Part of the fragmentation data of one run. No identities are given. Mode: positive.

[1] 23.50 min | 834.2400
149.0449 : 53; 221.0844 : 62; 225.0429 : 25; 239.0948 : 21; 281.0509 : 49; 283.0483 : 19; 285.0094 : 25; 299.0615 : 45; 341.0175 : 21; 355.0699 : 100; 356.0706 : 50; 357.0678 : 66; 359.0282 : 21; 417.0347 : 21

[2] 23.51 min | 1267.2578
1040.2335 : 4; 1053.3928 : 6; 1054.2977 : 6; 1126.7312 : 4; 1128.1848 : 21; 1141.2037 : 4; 1142.1959 : 7; 1144.2461 : 8; 1160.1481 : 11; 1179.1434 : 4; 1215.4767 : 15; 1216.2319 : 89; 1231.7308 : 19; 1232.3362 : 100

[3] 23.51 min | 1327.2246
1100.2616 : 8; 1114.0442 : 10; 1187.4061 : 17; 1188.2367 : 65; 1202.3542 : 12; 1203.7246 : 54; 1204.3408 : 96; 1219.5706 : 52; 1220.3177 : 85; 1266.9373 : 8; 1268.6969 : 7; 1276.1145 : 100; 1291.4033 : 20; 1292.3190 : 99

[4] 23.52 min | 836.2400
149.0446 : 52; 221.0839 : 46; 223.0805 : 27; 281.0504 : 32; 282.0511 : 23; 283.0475 : 38; 299.0611 : 33; 301.0579 : 31; 355.0694 : 55; 356.0702 : 53; 357.0671 : 100; 358.0671 : 39; 359.0630 : 28; 417.0341 : 25

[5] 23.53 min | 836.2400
269.0077 : 7; 281.0831 : 14; 282.1634 : 11; 283.0975 : 19; 355.1219 : 48; 356.1147 : 46; 357.1017 : 100; 358.0961 : 41; 359.0863 : 28; 431.1494 : 14; 505.1405 : 15; 506.1734 : 11; 507.1424 : 12; 819.1323 : 15

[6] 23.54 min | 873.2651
408.2090 : 46; 481.2714 : 45; 564.2614 : 22; 627.1946 : 28; 663.5894 : 40; 700.6365 : 76; 715.7661 : 73; 743.4424 : 33; 815.8937 : 24; 821.1617 : 30; 838.7442 : 28; 855.0634 : 58; 855.8395 : 100; 856.5861 : 39

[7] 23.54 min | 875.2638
254.1431 : 23; 341.3484 : 21; 355.0638 : 51; 533.7603 : 30; 577.5087 : 70; 585.1844 : 31; 763.7088 : 24; 777.5145 : 22; 815.0203 : 100; 830.6932 : 23; 839.1883 : 48; 839.8571 : 23; 856.9193 : 31; 858.0892 : 61

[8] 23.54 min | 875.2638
311.3525 : 35; 355.1754 : 60; 401.1374 : 45; 541.4087 : 66; 593.2784 : 34; 603.5614 : 50; 789.0785 : 88; 789.9998 : 90; 817.6765 : 66; 819.3670 : 42; 831.3940 : 32; 842.7840 : 34; 858.9102 : 49; 859.9944 : 100

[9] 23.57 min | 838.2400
281.0775 : 4; 282.0573 : 4; 283.0474 : 8; 355.0807 : 9; 356.1091 : 14; 357.0884 : 36; 358.0888 : 26; 359.0405 : 27; 360.0537 : 9; 361.0533 : 4; 433.1008 : 4; 507.1130 : 7; 821.2454 : 6; 838.2386 : 100

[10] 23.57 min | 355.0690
267.0091 : 100; 268.9785 : 11; 284.9806 : 35; 339.0691 : 8

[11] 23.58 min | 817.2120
401.2292 : 16; 561.4978 : 16; 595.1122 : 100; 613.4413 : 17; 687.5233 : 16; 723.5410 : 16; 729.1183 : 100; 739.6174 : 17; 757.6338 : 90; 783.3725 : 16; 798.8198 : 42; 799.6928 : 77; 800.7438 : 44; 809.2973 : 16

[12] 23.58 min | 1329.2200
855.3115 : 15; 927.6477 : 10; 1115.9294 : 22; 1189.5601 : 22; 1190.1774 : 17; 1206.1256 : 45; 1220.6709 : 12; 1221.9822 : 51; 1278.1674 : 100; 1293.5226 : 24; 1294.1909 : 54; 1310.8865 : 17; 1312.6967 : 14; 1329.2148 : 43

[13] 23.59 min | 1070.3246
111.8490 : 5; 149.0445 : 22; 223.0652 : 7; 225.0419 : 14; 266.9991 : 14; 281.0502 : 34; 285.0092 : 61; 299.0610 : 26; 341.0173 : 36; 355.0692 : 100; 359.0273 : 45; 415.0349 : 5; 429.0875 : 14; 823.1721 : 5

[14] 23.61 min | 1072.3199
281.1231 : 28; 341.0564 : 37; 355.0993 : 92; 356.0919 : 36; 357.1639 : 42; 371.1912 : 100; 372.1324 : 50; 373.1333 : 44; 429.1467 : 54; 430.1854 : 29; 431.1570 : 31; 445.1566 : 88; 446.1518 : 57; 447.2625 : 56

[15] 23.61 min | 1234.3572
341.0883 : 14; 355.1098 : 48; 429.1603 : 60; 430.1930 : 14; 445.1737 : 18; 503.1506 : 30; 504.0436 : 20; 725.2253 : 17; 1026.8562 : 18; 1145.0789 : 27; 1147.0973 : 24; 1186.3187 : 100; 1200.5048 : 22; 1219.0380 : 17

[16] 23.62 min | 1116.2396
994.2201 : 65; 1010.1293 : 96; 1012.5784 : 15; 1026.9974 : 15; 1028.1949 : 36; 1029.1525 : 100; 1056.9850 : 19; 1068.4474 : 23; 1070.9039 : 19; 1074.8041 : 16; 1080.7428 : 17; 1082.2322 : 74; 1099.1357 : 29; 1100.0883 : 52

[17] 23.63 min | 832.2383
149.0446 : 30; 221.0840 : 41; 225.0426 : 16; 239.0945 : 16; 266.9986 : 7; 281.0505 : 41; 285.0090 : 22; 299.0612 : 35; 341.0175 : 21; 344.9760 : 8; 355.0694 : 100; 359.0279 : 20; 400.9839 : 12; 415.0360 : 22

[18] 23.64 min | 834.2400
149.0445 : 51; 221.0840 : 62; 225.0425 : 28; 239.0945 : 22; 281.0502 : 46; 282.0510 : 19; 285.0092 : 26; 299.0608 : 42; 341.0172 : 20; 355.0692 : 100; 356.0697 : 45; 357.0671 : 60; 359.0270 : 22; 417.0338 : 19

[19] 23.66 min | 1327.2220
792.0925 : 25; 957.6855 : 32; 983.0729 : 29; 1027.0668 : 28; 1185.0106 : 25; 1187.4436 : 63; 1188.1892 : 32; 1202.2526 : 38; 1203.5463 : 25; 1276.1814 : 100; 1278.1481 : 25; 1290.4611 : 49; 1292.0209 : 87; 1309.0443 : 26

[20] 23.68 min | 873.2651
310.1940 : 34; 383.2149 : 70; 569.3408 : 36; 581.4664 : 36; 603.5609 : 43; 700.4053 : 36; 714.7798 : 38; 742.6594 : 31; 781.7567 : 34; 827.8145 : 81; 837.6253 : 61; 854.7363 : 72; 855.8134 : 100; 856.5740 : 50

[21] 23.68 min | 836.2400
149.0446 : 47; 221.0839 : 54; 222.0831 : 23; 223.0808 : 24; 281.0504 : 29; 283.0481 : 27; 299.0616 : 28; 301.0586 : 31; 355.0693 : 46; 356.0702 : 47; 357.0672 : 100; 358.0677 : 30; 359.0608 : 22; 417.0357 : 22

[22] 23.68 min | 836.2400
281.1182 : 12; 282.1078 : 14; 283.0757 : 14; 355.1010 : 56; 356.1000 : 52; 357.1187 : 100; 358.1026 : 35; 359.0720 : 30; 431.1202 : 12; 433.1709 : 9; 505.2568 : 16; 506.1575 : 10; 507.1399 : 14; 819.2167 : 18

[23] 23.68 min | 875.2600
327.8112 : 51; 457.5375 : 30; 540.6722 : 28; 555.6235 : 25; 575.5314 : 51; 588.1857 : 27; 598.0759 : 34; 601.8729 : 49; 685.8503 : 23; 814.7228 : 43; 815.6885 : 27; 857.0718 : 67; 858.0662 : 100; 858.7377 : 54

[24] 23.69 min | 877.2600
252.1183 : 25; 311.2735 : 36; 535.0518 : 32; 575.4774 : 26; 577.5597 : 81; 701.7928 : 24; 789.1849 : 100; 789.9552 : 46; 814.2941 : 24; 817.5485 : 65; 819.2170 : 24; 833.3447 : 28; 841.5078 : 23; 859.5625 : 29

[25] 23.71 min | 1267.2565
1041.2920 : 9; 1071.2444 : 10; 1129.3448 : 22; 1145.3340 : 10; 1161.3087 : 14; 1179.9777 : 15; 1180.9202 : 11; 1205.1215 : 11; 1207.8190 : 18; 1216.6333 : 41; 1217.2749 : 95; 1231.9459 : 18; 1233.2996 : 100; 1250.4894 : 18

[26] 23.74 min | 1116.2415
266.9121 : 16; 340.9774 : 21; 355.0870 : 26; 371.2038 : 34; 429.1855 : 41; 445.0958 : 39; 954.1836 : 21; 1009.3343 : 16; 1028.1898 : 100; 1042.3195 : 15; 1056.2145 : 24; 1080.8424 : 20; 1098.0632 : 46; 1099.0177 : 24

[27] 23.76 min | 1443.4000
355.1894 : 27; 356.2822 : 7; 357.1170 : 11; 369.0343 : 8; 429.2115 : 30; 430.1489 : 14; 431.1540 : 9; 503.1577 : 21; 504.1640 : 17; 505.1432 : 6; 577.2379 : 6; 1186.2539 : 8; 1408.1342 : 40; 1409.2856 : 100

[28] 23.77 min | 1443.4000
341.1090 : 9; 355.0664 : 40; 355.9944 : 8; 429.1101 : 32; 430.2209 : 25; 502.4215 : 7; 503.2219 : 20; 504.1328 : 7; 798.7910 : 12; 963.6658 : 7; 1094.4702 : 7; 1391.7985 : 8; 1406.8781 : 35; 1408.0863 : 100

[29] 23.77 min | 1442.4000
341.0195 : 14; 355.0250 : 45; 371.1851 : 7; 415.2775 : 4; 429.1583 : 47; 503.1403 : 28; 577.2310 : 9; 1353.9722 : 4; 1373.0581 : 4; 1379.2261 : 4; 1390.8644 : 6; 1404.7773 : 7; 1405.9353 : 24; 1407.3265 : 100

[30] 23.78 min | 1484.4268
1055.0078 : 38; 1074.0446 : 13; 1384.0569 : 19; 1390.8107 : 62; 1425.7814 : 100; 1450.2799 : 46

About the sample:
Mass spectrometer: LTQ Velos ETD
Study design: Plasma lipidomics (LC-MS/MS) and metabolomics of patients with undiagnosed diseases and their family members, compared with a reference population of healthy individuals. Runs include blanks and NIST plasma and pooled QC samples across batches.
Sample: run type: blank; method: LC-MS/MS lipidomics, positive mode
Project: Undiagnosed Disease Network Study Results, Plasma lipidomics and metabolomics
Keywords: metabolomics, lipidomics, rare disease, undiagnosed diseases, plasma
